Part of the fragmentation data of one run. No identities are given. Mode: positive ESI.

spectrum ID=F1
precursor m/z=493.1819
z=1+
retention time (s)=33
250.169=5
232.155=9
167.092=6
166.087=74
166.052=7
148.041=8
140.071=6
124.087=9
121.084=10
120.081=100

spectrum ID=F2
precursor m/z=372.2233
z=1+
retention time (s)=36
372.223=14
229.118=15
192.066=9
166.050=33
165.112=66
164.043=10
163.039=100
138.055=14
103.075=20
97.029=11

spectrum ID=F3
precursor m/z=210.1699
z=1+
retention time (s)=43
177.007=23
164.034=100
158.997=36
139.039=29
138.055=21
136.039=25
134.997=9
116.986=17
110.060=13
98.975=26

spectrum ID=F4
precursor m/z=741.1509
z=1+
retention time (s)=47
437.041=22
383.078=19
382.076=100
298.028=19
282.046=20
280.017=25
264.035=20
231.048=38
203.053=18
185.042=62

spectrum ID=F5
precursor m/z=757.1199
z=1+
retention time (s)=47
457.020=42
401.029=25
298.022=43
280.012=100
265.998=43
256.012=43
247.987=25
240.018=42
234.990=26
226.006=34

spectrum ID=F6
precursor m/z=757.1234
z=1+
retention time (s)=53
457.019=40
298.023=57
280.012=100
268.013=27
265.997=51
258.029=29
256.012=50
240.018=45
238.002=24
226.003=34

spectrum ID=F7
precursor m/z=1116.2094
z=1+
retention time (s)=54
577.061=71
457.026=41
322.028=15
298.023=55
280.012=100
268.018=26
266.001=42
256.017=51
247.990=25
226.006=43

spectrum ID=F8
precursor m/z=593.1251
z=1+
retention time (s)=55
481.729=4
383.087=19
382.075=100
366.082=4
231.048=39
203.055=19
186.048=5
185.773=4
185.042=69
180.033=4

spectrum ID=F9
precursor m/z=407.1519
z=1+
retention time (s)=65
255.021=4
246.107=11
246.079=2
245.100=100
245.076=6
237.007=24
219.000=3
210.040=9
182.045=8
163.041=5

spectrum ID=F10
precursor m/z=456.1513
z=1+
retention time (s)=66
456.150=23
429.077=3
393.054=5
295.097=15
294.094=100
255.021=5
237.011=6
164.045=6
163.039=34
157.051=3

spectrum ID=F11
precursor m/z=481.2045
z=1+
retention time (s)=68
481.204=26
320.154=16
319.151=100
319.117=6
303.132=6
302.130=29
278.138=9
277.134=58
277.101=5
259.119=10

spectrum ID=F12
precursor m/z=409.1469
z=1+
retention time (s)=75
296.125=18
260.988=13
255.021=19
247.045=13
237.032=12
237.007=100
219.020=12
218.998=10
210.043=10
147.045=29

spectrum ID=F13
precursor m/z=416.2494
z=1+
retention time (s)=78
416.250=21
210.142=11
209.138=100
166.050=11
147.103=6
140.070=6
133.086=12
122.028=5
103.075=29
89.060=14

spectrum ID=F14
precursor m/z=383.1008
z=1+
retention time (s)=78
383.105=24
338.093=20
324.090=24
323.087=100
221.044=7
185.117=23
185.045=23
138.057=17
136.063=6
125.097=6

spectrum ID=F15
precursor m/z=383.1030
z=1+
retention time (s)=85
339.096=7
338.094=25
324.092=22
323.087=100
295.098=8
221.045=8
207.149=20
185.045=23
140.070=7
138.055=14

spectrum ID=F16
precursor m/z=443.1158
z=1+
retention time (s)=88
443.116=85
412.105=21
282.066=20
208.060=100
201.040=24
193.050=21
185.045=22
163.041=21
161.024=26
140.070=29

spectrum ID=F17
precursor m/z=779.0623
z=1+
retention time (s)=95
454.998=52
436.990=14
264.986=17
255.017=35
238.010=13
237.007=100
218.998=20
177.007=14
163.039=100
158.999=16

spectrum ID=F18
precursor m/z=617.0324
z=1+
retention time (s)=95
454.998=45
264.986=22
255.018=20
237.007=40
220.997=13
177.007=17
163.039=100
158.997=13
150.992=22
131.002=12

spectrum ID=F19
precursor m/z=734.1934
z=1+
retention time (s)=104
391.101=8
367.083=19
366.080=100
322.023=10
298.022=6
240.018=13
185.042=11
177.055=13
163.039=8
147.044=21

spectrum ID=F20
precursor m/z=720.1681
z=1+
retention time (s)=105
377.086=11
367.083=18
366.080=100
366.038=5
366.016=3
231.051=4
231.011=6
186.019=3
185.042=10
147.044=5

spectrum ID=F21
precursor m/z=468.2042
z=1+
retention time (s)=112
226.071=34
194.045=19
171.065=88
166.050=100
157.050=26
153.055=13
145.061=12
138.055=41
113.096=13
111.044=14

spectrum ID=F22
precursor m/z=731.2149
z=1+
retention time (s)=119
212.056=7
197.064=3
196.061=28
195.048=2
194.045=21
179.053=11
178.050=100
167.054=2
166.050=17
150.055=10

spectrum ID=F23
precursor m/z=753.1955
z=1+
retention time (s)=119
396.091=7
382.108=2
381.099=20
380.096=100
231.047=5
218.043=8
212.058=2
194.047=3
185.042=10
166.050=4

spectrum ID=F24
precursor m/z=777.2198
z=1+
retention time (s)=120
242.066=18
225.059=13
224.056=96
212.055=36
196.061=61
195.048=11
194.045=100
181.037=13
167.053=8
166.050=92

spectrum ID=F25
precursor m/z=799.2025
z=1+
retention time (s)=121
427.104=21
426.101=100
396.090=15
232.051=4
231.048=50
218.042=3
203.053=19
191.055=15
186.046=6
185.042=84

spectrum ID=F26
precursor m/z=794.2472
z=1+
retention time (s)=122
243.069=6
242.066=51
225.059=13
224.056=100
212.056=11
197.064=7
196.061=63
194.045=19
181.037=12
166.050=20

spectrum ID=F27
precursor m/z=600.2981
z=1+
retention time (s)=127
600.294=46
454.253=10
438.241=10
292.201=10
219.066=7
204.102=50
184.170=8
148.048=10
147.044=100
136.062=9

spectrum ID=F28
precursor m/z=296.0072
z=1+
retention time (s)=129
296.007=27
277.997=13
274.030=9
256.020=37
240.018=6
217.032=5
200.030=17
120.981=7
102.970=18
84.960=100

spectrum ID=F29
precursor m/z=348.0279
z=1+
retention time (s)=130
307.001=22
265.974=34
255.990=41
239.996=40
237.980=21
221.985=21
212.001=14
209.985=100
181.990=30
151.980=16

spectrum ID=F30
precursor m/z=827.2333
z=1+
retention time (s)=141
440.117=25
410.103=31
409.098=100
379.088=39
246.037=29
231.048=30
185.042=36
169.047=26
157.047=19
113.021=19

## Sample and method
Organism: Zea mays
MS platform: Q-Exactive
Preparation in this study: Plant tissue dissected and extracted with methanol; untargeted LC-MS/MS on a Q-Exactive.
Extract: methanol
Material: corn plant tissue
Treatment: untreated control
Project: Corn-Bacillus Interaction V
